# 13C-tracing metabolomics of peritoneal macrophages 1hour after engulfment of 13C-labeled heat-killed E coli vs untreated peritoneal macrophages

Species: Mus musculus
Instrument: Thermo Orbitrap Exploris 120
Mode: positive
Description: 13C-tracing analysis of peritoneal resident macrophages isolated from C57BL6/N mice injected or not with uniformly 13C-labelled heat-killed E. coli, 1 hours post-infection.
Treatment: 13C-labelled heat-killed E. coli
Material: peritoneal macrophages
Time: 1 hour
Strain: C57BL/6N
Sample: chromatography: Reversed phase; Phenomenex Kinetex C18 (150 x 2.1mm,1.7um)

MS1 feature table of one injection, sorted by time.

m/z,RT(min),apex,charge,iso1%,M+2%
102.553,4.10,8.1e4,-,-,-
78.500,4.10,6.9e4,-,-,-
118.528,4.11,9.5e5,-,-,-
90.507,4.11,5.4e5,-,-,-
156.991,4.11,4.0e5,-,-,-
162.998,4.11,1.9e5,-,-,-
98.016,4.11,1.2e5,-,-,-
217.003,4.11,6.8e4,-,-,-
68.993,4.12,6.2e5,-,-,-
143.959,4.12,6.5e4,-,-,-
78.999,4.12,6.4e4,-,-,-
83.039,4.13,1.1e5,-,-,-
274.901,4.13,6.1e4,-,-,-
190.993,4.13,1.3e5,-,-,-
172.996,4.13,7.8e4,-,-,-
98.016,4.14,1.1e5,-,-,-
174.977,4.15,9.1e4,-,-,-
70.013,4.15,1.9e5,-,-,-
82.022,4.17,7.8e4,-,-,-
154.994,4.17,7.7e4,-,-,-
77.999,4.17,7.9e5,-,-,-
133.975,4.17,7.2e4,-,-,-
109.023,4.18,1.2e6,-,-,-
112.520,4.18,1.2e5,-,-,-
118.528,4.18,8.5e5,-,-,-
119.029,4.19,1.4e5,-,-,-
158.964,4.19,1.1e5,-,-,-
118.528,4.19,7.6e5,-,-,-
100.510,4.20,8.0e5,-,-,-
98.016,4.20,6.7e4,-,-,-
156.991,4.21,2.5e5,-,-,-
68.994,4.21,4.8e5,-,-,-
70.013,4.22,2.4e5,-,-,-
101.012,4.23,7.4e4,-,-,-
94.546,4.23,9.4e4,-,-,-
98.016,4.23,6.7e4,-,-,-
118.528,4.24,7.2e5,-,-,-
133.975,4.24,7.2e4,-,-,-
68.994,4.25,4.4e5,-,-,-
115.964,4.26,2.3e5,-,-,-
156.991,4.26,2.1e5,-,-,-
119.029,4.27,6.6e4,-,-,-
88.076,4.28,7.4e4,-,-,-
68.993,4.28,4.2e5,-,-,-
70.013,4.30,2.5e5,-,-,-
119.029,4.30,7.6e4,-,-,-
115.964,4.32,2.1e5,-,-,-
119.029,4.33,6.2e4,-,-,-
68.993,4.36,3.0e5,-,-,-
156.991,4.36,1.6e5,-,-,-
115.964,4.39,1.8e5,-,-,-
118.528,4.40,5.4e5,-,-,-
68.993,4.41,3.2e5,-,-,-
119.029,4.41,6.1e4,-,-,-
172.956,4.42,4.3e5,-,-,-
112.520,4.44,6.5e4,-,-,-
81.521,4.47,1.3e6,-,-,-
68.994,4.47,2.9e5,-,-,-
118.528,4.47,4.8e5,-,-,-
90.507,4.49,2.5e5,-,-,-
112.520,4.49,6.2e4,-,-,-
99.531,4.50,5.9e5,-,-,-
70.013,4.50,3.2e5,-,-,-
202.078,4.52,1.1e6,-,-,-
68.993,4.52,2.6e5,-,-,-
102.034,4.53,1.1e6,-,-,-
111.020,4.53,1.2e6,-,-,-
70.013,4.54,3.5e5,-,-,-
111.021,4.58,9.9e5,-,-,-
81.521,4.61,1.2e6,-,-,-
118.528,4.63,3.9e5,-,-,-
83.039,4.69,6.9e4,-,-,-
90.507,4.72,1.8e5,-,-,-
99.513,4.76,1.2e6,-,-,-
118.528,4.76,3.6e5,-,-,-
99.513,4.78,1.3e6,-,-,-
97.515,4.78,7.3e5,-,-,-
99.531,4.79,5.2e5,-,-,-
202.078,4.80,1.0e6,-,-,-
202.078,4.83,1.0e6,-,-,-
81.521,4.84,1.1e6,-,-,-
202.078,4.87,1.0e6,-,-,-
81.521,4.91,1.1e6,-,-,-
186.956,4.91,7.9e5,-,-,-
202.078,4.91,1.0e6,-,-,-
99.513,4.92,1.3e6,-,-,-
